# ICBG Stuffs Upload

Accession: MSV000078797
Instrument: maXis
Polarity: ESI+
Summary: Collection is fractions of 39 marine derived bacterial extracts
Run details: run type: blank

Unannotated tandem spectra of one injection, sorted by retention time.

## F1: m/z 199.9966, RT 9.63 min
TOP (50-100%) | 158.9671,174.9839,176.9790
HIGH (20-50%) | 100.9475,108.9369,116.9258,116.9746,117.9353,120.9563,122.9547,124.8779,125.0091,126.9635,128.9507,130.9517,133.0466,135.9475,138.9582,140.9606,142.9655,145.9432,146.9250,148.1180,152.9483,156.9714,160.9641,168.9286,169.8966,172.9530,175.9438,176.9162,183.9080,184.9396,191.9489,194.9884,196.9313

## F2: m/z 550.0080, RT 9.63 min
TOP (50-100%) | 115.9601
HIGH (20-50%) | 95.0070,113.9598,116.0002,133.9626,155.9805,172.9765,173.9927,174.9934,186.9406,232.1030,233.9758,234.9227,246.9216,256.9672,259.9369,268.9224,279.9769,286.8694,319.9271,376.8808,383.3627,387.2111,403.3558,408.7289,412.9285,424.7417,441.8853,450.0146,451.9486,453.9514,454.9423,461.2495,471.9313,507.2065,518.7989

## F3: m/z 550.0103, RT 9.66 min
TOP (50-100%) | 113.9631,115.9572
HIGH (20-50%) | 94.0301,102.9794,103.9604,131.1224,131.9525,152.0006,155.9781,184.9546,217.9131,247.9350,250.9026,252.9736,268.9159,299.9305,374.7684,384.7383,401.7480,415.8307,416.7273,418.8489,437.1830,441.3881,443.8689,449.8544,454.9169,460.7713,476.2176,477.4594,487.7684,503.6080,514.7714,518.6133,545.9376,546.4130

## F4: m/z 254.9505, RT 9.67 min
TOP (50-100%) | 167.9157,168.9257,183.9106,185.9310,203.9361,234.9489
HIGH (20-50%) | 125.8754,132.9063,146.9563,149.9061,150.9149,160.9095,165.9035,177.9097,178.9221,178.9397,188.9551,198.9250,201.9203,204.9446,205.9383,213.9213,214.9294,236.9533
MID (5-20%) | 82.8969,127.9542,134.9046,174.8883,174.9837,180.9158,184.9204,195.0968,195.9392,197.9987,202.9339,237.8362

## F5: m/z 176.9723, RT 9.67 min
TOP (50-100%) | 113.9407,134.9432,138.9571,174.9067,174.9760
HIGH (20-50%) | 104.0476,111.9681,113.9662,113.9832,116.0581,122.9489,123.9465,123.9686,126.9575,131.1361,135.0125,138.9781,139.9574,141.9853,143.9682,150.9190,156.9705,170.9531
MID (5-20%) | 101.8746,175.1566

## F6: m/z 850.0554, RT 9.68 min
TOP (50-100%) | 808.0020
HIGH (20-50%) | 113.0722,173.0210,184.1643,240.9064,283.1433,305.9073,328.9848,357.7741,372.9729,373.1649,380.6540,452.9389,583.9900,616.1894,632.6957,675.9672,711.0197,719.2885,724.1068,728.9466,735.0904,736.7680,754.7250,757.4315,784.0774,809.0083,847.5967
MID (5-20%) | 361.2994,576.3221,670.9492,676.0217,676.9681,749.9636,751.0640,809.0786

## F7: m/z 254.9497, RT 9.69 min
TOP (50-100%) | 167.9170,168.9222,183.9118,185.9288,201.9248,203.9353,213.9224,234.9477
HIGH (20-50%) | 106.8962,115.9660,133.9104,135.9498,149.9104,149.9337,150.9238,158.9097,165.9000,178.0103,178.9232,179.9042,180.9107,183.9472,186.9343,193.9024,193.9237,199.9321,202.9169,204.9442,205.9019,205.9377,206.9332,209.9313,216.9163,217.9337,236.9355,240.8632

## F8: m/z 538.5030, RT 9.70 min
TOP (50-100%) | 119.0460,150.9629,232.8731,254.9821,276.0430,304.0356,322.0644,330.9895,413.8948,421.7882,429.3481,436.7892,480.7935,485.7329,498.0101,506.2532,507.2379
HIGH (20-50%) | 93.0378,223.9065,236.9600,342.9210,364.9369,370.7527,374.0989,379.0224,395.4830,395.9858,424.8238,431.9436,442.4917,451.4966,454.9424,465.0067,481.7881,502.7873

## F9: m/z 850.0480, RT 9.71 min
TOP (50-100%) | 807.9973
HIGH (20-50%) | 199.0662,256.9768,277.0567,328.9703,348.2327,350.9989,370.9633,433.9295,468.3486,472.2684,523.9386,559.3688,572.1005,573.1569,583.9852,620.1544,649.8712,652.9568,655.9733,663.8192,676.0040,679.1169,706.7896,708.7046,721.8880,724.9150,745.5702,747.3793,807.8969,809.0525
MID (5-20%) | 460.9891,563.9824,636.9341,761.5908,832.0212

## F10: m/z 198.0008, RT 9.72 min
TOP (50-100%) | 140.9589,156.9746,158.9657,174.9722
HIGH (20-50%) | 100.9535,111.9691,113.9705,115.9831,116.9792,120.9448,122.9508,131.9732,132.9067,138.9601,139.9480,146.9611,148.0334,149.9483,152.9533,155.0011,161.9090,164.9696,168.9235,175.9695,176.9762,186.9379,188.9906,189.8719,192.9447,192.9855,193.1492
MID (5-20%) | 126.9564,144.0852,158.0110,170.9817,178.9267

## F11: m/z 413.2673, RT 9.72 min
TOP (50-100%) | 190.0226,299.3454,305.8046,307.8824,335.3484,359.3555,365.8576,370.8714
HIGH (20-50%) | 144.9529,165.0897,200.0296,208.0244,231.1255,232.1909,238.9168,242.0497,245.8729,248.8347,266.9370,276.0944,277.9511,281.8439,285.2283,311.8376,314.8505,317.8461,337.8693,338.7910,347.8654,354.9701,356.8194,365.9176,369.8765,373.3262,383.9470,398.9153

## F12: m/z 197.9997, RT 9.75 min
TOP (50-100%) | 120.9536,122.9491,134.9400,138.9598,140.9557,156.9707,158.9690,174.9808,176.9780
HIGH (20-50%) | 53.0299,77.9879,99.9829,112.0511,113.9619,117.9365,118.9397,121.9511,128.9481,131.9959,135.9452,146.9587,155.9135,156.9132,157.9551,159.9686,168.9261,169.0165,169.0734,171.9268,175.9800,194.9246,194.9886

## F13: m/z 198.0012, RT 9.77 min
TOP (50-100%) | 120.9535,156.9647,158.9720,174.9844
HIGH (20-50%) | 54.0220,114.9852,122.9476,134.9478,138.9562,140.9598,179.9655
MID (5-20%) | 106.9936,116.9229,121.9467,128.9548,130.9631,132.9617,132.9915,135.9423,136.9718,139.9644,141.9640,150.9287,152.9557,153.0172,153.9538,175.9891,176.9321,176.9782,177.0013,178.9346,183.9080,185.9468,192.8728,194.9995

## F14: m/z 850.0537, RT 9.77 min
TOP (50-100%) | 807.9916
HIGH (20-50%) | 245.9352,501.0052,516.9933,523.9521,563.9539,564.9554,594.0226,618.2937,648.7461,655.9778,673.9963,726.1788,762.5621,767.6222,773.4675,785.5199,809.5818,819.1943
MID (5-20%) | 177.8935,389.0287,394.3177,543.9542,571.0544,596.7979,606.7144,675.9941,694.0229,702.5034,747.0040,775.6921,806.4843,806.5859,808.9822,809.0224,818.9951

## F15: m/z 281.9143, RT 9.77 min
TOP (50-100%) | 167.9073,169.9144,183.9118,207.8867,216.9396,223.1098,237.8885,245.9016,248.9379,253.9290,268.9582
HIGH (20-50%) | 96.9993,110.9802,121.1006,128.9683,145.0007,164.9823,166.9085,170.8647,177.9227,184.9098,185.9306,187.9178,190.0445,203.9690,209.8714,215.9129,215.9333,226.9217,227.8806,247.9036,255.9228,256.9066,258.8705,261.8994,263.9035

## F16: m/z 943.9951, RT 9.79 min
TOP (50-100%) | 943.9954
HIGH (20-50%) | 649.4454,759.0247,763.2928,823.5655,850.5168,864.3569,871.6622
MID (5-20%) | 421.7963,445.1097,451.1037,463.7939,649.5366,704.0064,795.5555,810.9630,858.0548,905.9786
LOW (0-5%) | 754.3945

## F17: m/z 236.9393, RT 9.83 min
TOP (50-100%) | 168.9295,183.9108,203.9383
HIGH (20-50%) | 112.1142,115.9659,117.9917,122.9500,130.9675,133.9164,140.9068,149.9058,150.9105,154.1703,160.9051,160.9303,166.9058,166.9624,167.9230,170.9347,176.9928,177.9109,180.0427,180.9135,185.9129,185.9174,186.9365,193.9595,201.9181,202.9090,212.9370,217.9393,219.9370,234.8951
MID (5-20%) | 178.9246,185.9521,234.9401

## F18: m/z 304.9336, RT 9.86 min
TOP (50-100%) | 227.8802,263.9044
HIGH (20-50%) | 209.8710,237.8809,245.8911
MID (5-20%) | 92.9457,140.1078,143.8799,149.8995,173.8746,177.9517,190.9281,190.9583,195.8750,197.8895,200.9106,210.8761,211.8677,221.9528,225.8958,240.2709,240.8692,245.9263,246.8926,247.8910,251.9019,255.9131,261.8445,264.0241,264.9132,265.9253,268.9121,269.8033,281.9193,287.9210,288.9341

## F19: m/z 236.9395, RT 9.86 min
TOP (50-100%) | 165.9047,168.9251,178.9190,183.9122,185.9317,186.9353
HIGH (20-50%) | 59.9795,113.9449,120.9999,132.9020,132.9204,133.9105,141.9521,149.9125,149.9336,150.9138,153.9433,164.8980,165.8697,167.9124,167.9324,168.9725,169.9276,174.9838,186.9133,187.9428,190.1376,192.9584,195.8945,199.9282,201.9259,203.9377,208.9287,209.9589,220.8581,220.9468

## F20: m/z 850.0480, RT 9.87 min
TOP (50-100%) | 808.0000
HIGH (20-50%) | 530.9296,563.9489,564.0244,675.9763,732.5366,757.7975,790.1240,809.0001
MID (5-20%) | 233.1613,339.9666,366.0390,411.9187,411.9469,441.9979,468.1288,479.9998,488.4842,527.0058,534.6703,543.9797,545.0562,566.6389,583.9510,635.9654,636.6526,648.1837,655.9422,676.0160,676.9728,679.1578,724.9359,726.8162,809.0521,810.0397,820.9763

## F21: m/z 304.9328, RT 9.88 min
TOP (50-100%) | 227.8807,245.8941,263.9054
HIGH (20-50%) | 237.8821,247.8880
MID (5-20%) | 121.9577,161.0398,167.9252,172.8641,181.0367,182.9171,201.8843,209.8741,209.9216,210.8878,215.0839,228.7526,228.8775,235.8685,235.9051,236.8926,238.8984,239.8890,242.8640,243.8597,243.8950,246.8937,255.8827,261.9039,263.8466,264.9002,265.8997,266.8882,281.9148,282.8489,286.9503

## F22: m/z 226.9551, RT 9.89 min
TOP (50-100%) | 97.9677,138.9641,149.9050,156.9719,167.9190,168.9218,174.9861,184.9673,185.9265,186.9343,203.9377
HIGH (20-50%) | 45.0219,63.8942,94.9676,100.8936,100.9338,104.9626,113.9596,120.9513,128.9581,132.9021,136.9439,140.9919,150.9140,151.9393,154.9071,157.9685,169.9277,175.0066,175.9865,185.9740,187.9370,193.9846,199.9340,208.8914,210.9860

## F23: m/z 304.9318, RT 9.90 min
TOP (50-100%) | 263.9026
HIGH (20-50%) | 245.8947
MID (5-20%) | 98.0124,118.9397,144.0613,147.1299,177.8745,177.9109,179.8835,185.9197,190.8776,196.8811,203.8583,206.9103,209.8730,210.8733,218.8798,223.8589,225.8908,227.8871,228.0794,228.9090,235.8776,237.8801,238.9104,239.8728,255.8846,261.9071,261.9573,262.9592,279.9104,280.9030,283.9066,286.9237,290.9013,297.9228

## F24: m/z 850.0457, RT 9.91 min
TOP (50-100%) | 807.9889
HIGH (20-50%) | 153.0073,159.1102,304.3650,463.0148,531.3699,563.9680,611.1796,628.1821,637.1899,671.7269,686.5939,744.1265,808.1228,808.1624,809.0007
MID (5-20%) | 50.0174,230.7417,315.3835,319.9303,348.9789,420.4211,496.0904,520.2446,543.9662,610.7914,615.9672,628.0027,630.0325,656.2380,665.9571,675.9841,710.4630,771.9309,801.3989,808.4224

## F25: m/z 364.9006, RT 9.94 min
TOP (50-100%) | 305.8569,323.8704
HIGH (20-50%) | 134.0540,221.8759,237.1129,245.8915,272.9283,278.8634,282.3474,286.1659,287.8604,288.8429,290.8945,296.3563,303.8864,306.8653,313.8553,315.8539,319.0488,341.8908,342.9392
MID (5-20%) | 146.8382,172.9712,179.1022,196.0644,199.9367,207.1248,222.8603,233.8633,238.8676,257.8796,280.8726,285.8498,309.9232,319.2016,338.2238

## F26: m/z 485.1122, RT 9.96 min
TOP (50-100%) | 272.3275,349.8188,363.3885,397.3004
HIGH (20-50%) | 97.0776,142.9417,166.9393,174.9434,215.9742,264.8002,273.8949,295.1970,296.9796,303.7720,311.3425,327.8855,332.8572,336.8246,343.8235,344.3953,344.8198,347.8622,348.8339,350.8678,352.2814,354.3820,359.7927,360.2908,361.3521,365.8261,378.8094,381.0146,394.8982,418.7551,429.1954,465.8730

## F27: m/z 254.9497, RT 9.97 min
TOP (50-100%) | 168.9246,183.9118,185.9275,186.9365,198.9290,216.9378,234.9514
HIGH (20-50%) | 46.0577,150.9147,160.9077,165.9007,167.9176,168.8975,168.9880,175.9292,177.9118,199.9219,201.9227,203.9420,208.9243,209.9272,213.9222,230.9531,235.9409,252.9589
MID (5-20%) | 127.8911,137.1324,149.9024,158.9747,159.9841,204.9377,211.0927,213.9421,215.9244,220.9349,236.9567

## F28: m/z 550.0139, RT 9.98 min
TOP (50-100%) | 115.9638
HIGH (20-50%) | 84.0924,167.0163,180.8815,183.9861,219.1799,225.0473,250.9024,252.8305,255.9512,258.9567,258.9887,271.0033,278.2095,319.9266,320.9268,324.8463,368.4549,375.9893,382.9615,394.8309,395.4633,402.8165,402.9653,413.9268,442.6544,449.8161,454.4204,457.3031,458.9587,460.5021,466.8475,466.8948,487.8032,502.2341,523.7925

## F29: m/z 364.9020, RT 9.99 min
TOP (50-100%) | 287.8499,288.8536,305.8642,306.8625,323.8709
HIGH (20-50%) | 167.0395,168.9285,179.0675,193.1131,200.0997,221.8564,243.9030,252.8757,257.8859,269.8346,270.8527,276.8712,287.8779,288.9104,299.3486,302.8299,304.8517,307.8627,307.8684,308.8598,312.9197,316.8504,317.1761,318.9031,319.2299,321.8821,324.8748,337.1019,348.9638,351.8484
MID (5-20%) | 221.9143

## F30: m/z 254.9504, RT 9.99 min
TOP (50-100%) | 168.9241,183.9122,201.9213,203.9394,234.9477
HIGH (20-50%) | 160.0043,160.9105,163.9011,165.9022,167.9166,176.9399,177.9123,181.9141,195.9129,198.9284,213.9197,216.9415,218.9342,234.9824,236.8649,236.9504,248.9462,252.9521
MID (5-20%) | 99.9848,124.9356,132.8654,134.9015,136.9555,150.9119,150.9268,166.9136,187.9248,199.9244,210.9247,217.9341,230.9561

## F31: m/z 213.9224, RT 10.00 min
TOP (50-100%) | 134.9777,166.9033,174.9433,178.9166,178.9452,186.9355
HIGH (20-50%) | 84.0286,100.9694,115.9702,127.9406,129.9773,130.9653,131.9776,134.9408,138.9593,141.9852,149.9044,151.9171,152.0274,163.9698,168.9267,170.9634,183.9150,185.9250,185.9576,189.9567,194.9161,197.9958,200.9473,207.9211
MID (5-20%) | 120.9824,187.1580,188.1768

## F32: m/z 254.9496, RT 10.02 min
TOP (50-100%) | 165.9009,167.9186,168.9241,183.9118,186.9381,201.9217,216.9402,234.9530
HIGH (20-50%) | 127.9841,177.9156,178.9182,180.9222,183.9523,184.9406,185.9250,192.2228,195.9128,198.9334,203.9408,204.9510,208.9227,213.9264,217.9346,236.9497,252.9597,253.0124
MID (5-20%) | 134.9024,150.9084,160.9140,169.1442,181.9172,190.9760,201.8778,205.8973,219.9263,226.9440
